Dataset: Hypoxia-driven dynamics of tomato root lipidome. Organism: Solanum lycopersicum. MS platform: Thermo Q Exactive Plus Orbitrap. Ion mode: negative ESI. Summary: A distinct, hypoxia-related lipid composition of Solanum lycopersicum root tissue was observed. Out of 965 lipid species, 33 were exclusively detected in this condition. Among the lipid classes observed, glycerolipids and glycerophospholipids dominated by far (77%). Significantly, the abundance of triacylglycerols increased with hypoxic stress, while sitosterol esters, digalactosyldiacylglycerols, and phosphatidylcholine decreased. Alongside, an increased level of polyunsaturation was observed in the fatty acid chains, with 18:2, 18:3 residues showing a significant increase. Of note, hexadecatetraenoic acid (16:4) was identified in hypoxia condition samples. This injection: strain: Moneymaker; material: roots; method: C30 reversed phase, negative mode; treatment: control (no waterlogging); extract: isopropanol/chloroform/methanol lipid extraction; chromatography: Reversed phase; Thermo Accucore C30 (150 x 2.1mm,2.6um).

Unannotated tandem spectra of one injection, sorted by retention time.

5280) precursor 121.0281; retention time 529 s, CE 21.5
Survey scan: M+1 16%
1. 77.9125 : 3
2. 94.0284 : 3
3. 121.0282 : 100

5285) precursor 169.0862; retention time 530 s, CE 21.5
1. 69.0338 : 90
2. 69.0381 : 100
3. 72.0684 : 8
4. 97.0642 : 8
5. 125.0596 : 13
6. 125.0959 : 100
7. 153.1293 : 8
8. 169.0860 : 38

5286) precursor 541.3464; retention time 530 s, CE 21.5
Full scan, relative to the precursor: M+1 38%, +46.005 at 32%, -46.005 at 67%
1. 99.9243 : 4
2. 108.8888 : 2
3. 115.9202 : 2
4. 147.0555 : 4
5. 158.9747 : 3
6. 162.0245 : 2
7. 163.0324 : 33
8. 199.8501 : 3
9. 200.8581 : 6
10. 253.2170 : 2
11. 305.1299 : 2
12. 383.1870 : 4
13. 450.5027 : 2
14. 513.3520 : 12
15. 541.3467 : 100

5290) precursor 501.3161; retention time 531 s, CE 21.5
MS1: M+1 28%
1. 131.0599 : 4
2. 147.0549 : 6
3. 162.0245 : 10
4. 163.0325 : 72
5. 245.0752 : 29
6. 290.8615 : 2
7. 337.0565 : 3
8. 337.2167 : 3
9. 389.0315 : 2
10. 473.3205 : 19
11. 483.3077 : 9
12. 501.3156 : 100

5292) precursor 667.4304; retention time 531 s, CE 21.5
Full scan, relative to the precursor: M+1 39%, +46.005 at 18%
1. 163.0325 : 100
2. 384.1921 : 4
3. 667.4315 : 4

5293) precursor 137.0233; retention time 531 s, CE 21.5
1. 93.0331 : 100
2. 137.0232 : 78

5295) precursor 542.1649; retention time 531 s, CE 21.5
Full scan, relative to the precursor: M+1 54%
1. 52.9159 : 6
2. 99.9243 : 84
3. 115.9197 : 7
4. 147.0551 : 14
5. 158.9747 : 13
6. 163.0327 : 100
7. 163.7977 : 5
8. 164.0358 : 14
9. 199.8503 : 58
10. 200.8584 : 82
11. 236.9696 : 6
12. 289.1658 : 9
13. 383.1902 : 47
14. 483.1142 : 17
15. 513.3534 : 31
16. 514.3542 : 18

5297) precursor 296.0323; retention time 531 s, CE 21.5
1. 63.9632 : 2
2. 75.0154 : 2
3. 179.0515 : 2
4. 296.0323 : 100

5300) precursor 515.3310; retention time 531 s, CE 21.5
1. 99.1245 : 2
2. 115.9188 : 5
3. 147.0550 : 2
4. 163.0325 : 35
5. 246.9647 : 17
6. 271.2858 : 2
7. 412.5050 : 2
8. 487.3380 : 14
9. 515.3311 : 100

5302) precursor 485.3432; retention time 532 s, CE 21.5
1. 53.9281 : 5
2. 100.9323 : 6
3. 107.0737 : 1
4. 109.9142 : 1
5. 115.9193 : 15
6. 134.9897 : 1
7. 158.9745 : 31
8. 159.9746 : 2
9. 325.0589 : 4
10. 337.2199 : 2
11. 391.3766 : 1
12. 485.3425 : 100

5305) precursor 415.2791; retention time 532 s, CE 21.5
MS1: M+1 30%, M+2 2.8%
1. 147.0552 : 5
2. 162.0243 : 3
3. 163.0325 : 31
4. 353.2963 : 1
5. 387.2840 : 19
6. 415.2789 : 100

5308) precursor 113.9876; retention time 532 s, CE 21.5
1. 68.9942 : 100
2. 69.9976 : 97
3. 97.9298 : 63
4. 113.9877 : 16

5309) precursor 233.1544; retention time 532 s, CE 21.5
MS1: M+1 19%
1. 55.0689 : 1
2. 64.9496 : 1
3. 83.0486 : 2
4. 93.9281 : 1
5. 146.9853 : 1
6. 188.9414 : 1
7. 205.0438 : 1
8. 233.1542 : 100

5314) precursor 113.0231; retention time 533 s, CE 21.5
1. 68.9943 : 100

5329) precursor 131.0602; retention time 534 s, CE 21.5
1. 85.0647 : 3
2. 87.0436 : 11
3. 98.9378 : 4
4. 99.9244 : 21
5. 113.0230 : 3
6. 113.9249 : 100
7. 131.0604 : 83

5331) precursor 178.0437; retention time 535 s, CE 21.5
1. 84.9890 : 4
2. 101.9325 : 3
3. 111.0300 : 3
4. 134.8740 : 10
5. 134.9866 : 6
6. 146.0475 : 5
7. 156.1163 : 3
8. 161.8880 : 3
9. 162.0248 : 57
10. 162.8879 : 6
11. 174.0085 : 5
12. 178.0434 : 100

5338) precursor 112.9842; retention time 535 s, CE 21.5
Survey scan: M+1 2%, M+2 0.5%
1. 68.9943 : 100
2. 112.9842 : 10

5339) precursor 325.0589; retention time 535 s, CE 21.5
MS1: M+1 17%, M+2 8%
1. 161.0170 : 1
2. 162.0247 : 29
3. 163.0325 : 16
4. 325.0588 : 100

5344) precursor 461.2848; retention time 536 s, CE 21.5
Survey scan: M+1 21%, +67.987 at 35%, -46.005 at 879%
1. 163.0325 : 11
2. 194.7751 : 10
3. 240.1340 : 9
4. 319.9321 : 11
5. 329.3706 : 9
6. 415.2808 : 60
7. 429.1550 : 100

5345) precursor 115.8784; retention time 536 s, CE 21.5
1. 99.9244 : 100
2. 115.8765 : 5

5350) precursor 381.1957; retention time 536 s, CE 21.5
1. 54.0179 : 2
2. 57.0753 : 2
3. 98.9204 : 2
4. 114.9329 : 6
5. 144.8465 : 2
6. 163.0325 : 9
7. 278.8786 : 2
8. 339.0755 : 16
9. 381.1957 : 100

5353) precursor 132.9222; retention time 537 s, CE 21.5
1. 100.9321 : 9
2. 115.9194 : 100
3. 116.9197 : 5
4. 132.9222 : 19

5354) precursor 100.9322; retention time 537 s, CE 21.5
1. 70.8773 : 1
2. 100.9321 : 100

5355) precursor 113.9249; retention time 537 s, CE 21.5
1. 68.9943 : 19
2. 69.9976 : 16
3. 91.1175 : 1
4. 97.9300 : 11
5. 113.9249 : 100

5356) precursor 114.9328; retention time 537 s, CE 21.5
1. 68.9943 : 6
2. 97.9298 : 9
3. 99.9243 : 78
4. 114.9327 : 100

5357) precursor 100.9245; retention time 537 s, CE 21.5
1. 69.0575 : 31
2. 83.9291 : 3
3. 100.9246 : 100

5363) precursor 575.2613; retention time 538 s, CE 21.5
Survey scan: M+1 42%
1. 56.9046 : 7
2. 72.9904 : 9
3. 73.8960 : 8
4. 85.1011 : 8
5. 100.9321 : 18
6. 115.9196 : 45
7. 158.9744 : 100
8. 163.0325 : 12
9. 172.9010 : 8
10. 176.8655 : 7
11. 335.9050 : 9
12. 377.0654 : 9
13. 511.5640 : 9

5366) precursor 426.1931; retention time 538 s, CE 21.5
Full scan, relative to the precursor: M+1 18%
1. 97.9298 : 49
2. 98.9375 : 17
3. 113.9246 : 33
4. 134.1711 : 12
5. 142.9279 : 45
6. 217.0648 : 13
7. 262.9539 : 25
8. 305.0960 : 13
9. 381.1961 : 100

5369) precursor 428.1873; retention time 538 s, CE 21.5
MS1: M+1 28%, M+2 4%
1. 99.9243 : 61
2. 100.9322 : 16
3. 115.9194 : 35
4. 116.9274 : 3
5. 144.9223 : 44
6. 383.1896 : 100

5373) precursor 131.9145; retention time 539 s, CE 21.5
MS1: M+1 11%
1. 99.9244 : 5
2. 100.9323 : 6
3. 115.9194 : 100

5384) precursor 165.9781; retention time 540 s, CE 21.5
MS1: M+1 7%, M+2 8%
1. 57.9745 : 1
2. 134.0058 : 1
3. 165.9781 : 100

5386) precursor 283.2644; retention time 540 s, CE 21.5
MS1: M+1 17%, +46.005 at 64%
1. 70.1724 : 2
2. 283.2643 : 100

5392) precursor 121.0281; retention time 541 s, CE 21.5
1. 52.0472 : 3
2. 85.0340 : 3
3. 94.0283 : 4
4. 121.0282 : 100

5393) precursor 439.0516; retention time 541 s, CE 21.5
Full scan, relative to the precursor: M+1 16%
1. 61.0238 : 6
2. 68.9941 : 6
3. 112.9843 : 65
4. 222.9728 : 5
5. 274.9825 : 6
6. 325.0590 : 100

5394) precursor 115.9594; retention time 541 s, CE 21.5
1. 70.2825 : 20
2. 99.9243 : 100

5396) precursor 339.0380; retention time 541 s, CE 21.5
1. 163.1114 : 22
2. 176.0038 : 30
3. 177.0115 : 16
4. 248.8258 : 48
5. 339.0382 : 100

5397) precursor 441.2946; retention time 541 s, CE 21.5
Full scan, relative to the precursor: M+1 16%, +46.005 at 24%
1. 112.9842 : 3
2. 119.0849 : 2
3. 147.0552 : 3
4. 162.0254 : 5
5. 163.0325 : 29
6. 216.1070 : 2
7. 255.1650 : 2
8. 296.9395 : 2
9. 306.9151 : 2
10. 327.0584 : 3
11. 413.2991 : 17
12. 441.2948 : 100

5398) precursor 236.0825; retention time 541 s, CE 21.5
1. 90.9323 : 11
2. 91.9300 : 18
3. 103.9189 : 35
4. 174.0089 : 27
5. 176.0245 : 66
6. 178.0398 : 100
7. 190.9274 : 9
8. 236.0847 : 14

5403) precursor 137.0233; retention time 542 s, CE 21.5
1. 72.9479 : 6
2. 93.0332 : 87
3. 108.0207 : 8
4. 109.0283 : 7
5. 137.0233 : 100

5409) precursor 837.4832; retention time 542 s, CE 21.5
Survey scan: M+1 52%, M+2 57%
1. 93.0513 : 2
2. 93.0566 : 6
3. 144.8876 : 2
4. 158.9736 : 2
5. 163.0327 : 14
6. 193.0425 : 2
7. 205.2588 : 2
8. 247.1168 : 2
9. 430.1776 : 2
10. 555.3351 : 2
11. 837.4814 : 100

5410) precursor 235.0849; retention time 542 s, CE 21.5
1. 90.9322 : 90
2. 102.9326 : 47
3. 103.9187 : 33
4. 106.9263 : 31
5. 128.9848 : 35
6. 145.0157 : 100
7. 146.9581 : 58
8. 173.0102 : 44
9. 178.0393 : 52
10. 202.8976 : 29

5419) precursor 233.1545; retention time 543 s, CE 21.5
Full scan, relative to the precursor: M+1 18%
1. 60.9016 : 1
2. 68.0606 : 1
3. 70.8788 : 4
4. 83.0488 : 3
5. 87.8715 : 1
6. 163.0327 : 1
7. 188.9425 : 1
8. 233.1543 : 100

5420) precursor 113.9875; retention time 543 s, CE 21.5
1. 68.9942 : 100
2. 69.9976 : 99
3. 97.9299 : 62
4. 113.9876 : 18

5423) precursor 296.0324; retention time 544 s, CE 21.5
1. 58.9365 : 1
2. 71.9694 : 1
3. 154.9555 : 1
4. 219.0823 : 3
5. 259.2981 : 2
6. 296.0321 : 100

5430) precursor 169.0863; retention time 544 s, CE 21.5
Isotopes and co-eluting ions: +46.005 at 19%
1. 53.9815 : 7
2. 97.0643 : 11
3. 125.0596 : 10
4. 125.0958 : 100
5. 169.0865 : 39

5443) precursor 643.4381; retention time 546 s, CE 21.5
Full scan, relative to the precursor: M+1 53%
1. 70.8996 : 8
2. 95.9692 : 2
3. 100.9322 : 3
4. 112.9845 : 2
5. 115.9194 : 11
6. 158.9745 : 21
7. 163.0327 : 12
8. 279.0987 : 1
9. 468.3316 : 2
10. 643.4373 : 100

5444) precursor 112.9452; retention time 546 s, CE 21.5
1. 68.9943 : 100

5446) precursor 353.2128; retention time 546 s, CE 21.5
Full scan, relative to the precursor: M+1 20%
1. 70.0374 : 3
2. 141.8338 : 3
3. 289.1901 : 3
4. 353.2124 : 100

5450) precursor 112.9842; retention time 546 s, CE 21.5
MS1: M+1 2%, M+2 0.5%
1. 68.9943 : 100
2. 112.9842 : 10

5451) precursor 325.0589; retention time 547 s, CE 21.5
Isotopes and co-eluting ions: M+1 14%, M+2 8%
1. 162.0247 : 31
2. 163.0325 : 16
3. 325.0588 : 100

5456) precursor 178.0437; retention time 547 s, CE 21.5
1. 57.9742 : 3
2. 73.9118 : 3
3. 84.9891 : 5
4. 92.9250 : 3
5. 134.8736 : 17
6. 134.9865 : 6
7. 146.0473 : 11
8. 161.8876 : 7
9. 162.0248 : 57
10. 162.8871 : 3
11. 178.0434 : 100

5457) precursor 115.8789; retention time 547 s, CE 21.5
1. 99.9244 : 100
2. 115.8788 : 6

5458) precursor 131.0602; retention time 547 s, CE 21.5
1. 85.0644 : 6
2. 87.0437 : 9
3. 98.9377 : 7
4. 99.9244 : 23
5. 113.9249 : 95
6. 131.0603 : 100

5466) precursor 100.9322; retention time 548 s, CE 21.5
1. 70.8788 : 2
2. 100.9322 : 100

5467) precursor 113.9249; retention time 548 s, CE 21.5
1. 59.0487 : 1
2. 68.9943 : 21
3. 69.9976 : 18
4. 97.9299 : 10
5. 113.9249 : 100

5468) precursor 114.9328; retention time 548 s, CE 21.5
1. 68.9942 : 8
2. 97.9300 : 9
3. 99.9244 : 71
4. 114.9328 : 100

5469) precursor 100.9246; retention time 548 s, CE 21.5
1. 99.9244 : 26
2. 100.9023 : 1
3. 100.9247 : 25
4. 100.9322 : 100
5. 100.9658 : 1

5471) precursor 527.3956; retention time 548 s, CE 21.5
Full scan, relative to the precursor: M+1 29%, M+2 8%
1. 125.0961 : 58
2. 163.0325 : 47
3. 169.0860 : 7
4. 187.0966 : 33
5. 243.1232 : 63
6. 261.1343 : 46
7. 283.2643 : 90
8. 378.9591 : 6
9. 424.2993 : 7
10. 524.4855 : 7
11. 527.3968 : 100

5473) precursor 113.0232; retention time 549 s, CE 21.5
1. 68.9943 : 100

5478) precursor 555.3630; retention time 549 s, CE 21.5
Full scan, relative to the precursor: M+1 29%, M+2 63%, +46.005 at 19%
1. 65.0564 : 2
2. 132.9836 : 2
3. 147.0551 : 3
4. 163.0327 : 25
5. 213.2338 : 2
6. 311.2954 : 3
7. 389.7282 : 2
8. 421.7159 : 2
9. 444.6551 : 2
10. 527.3712 : 9
11. 555.3620 : 100
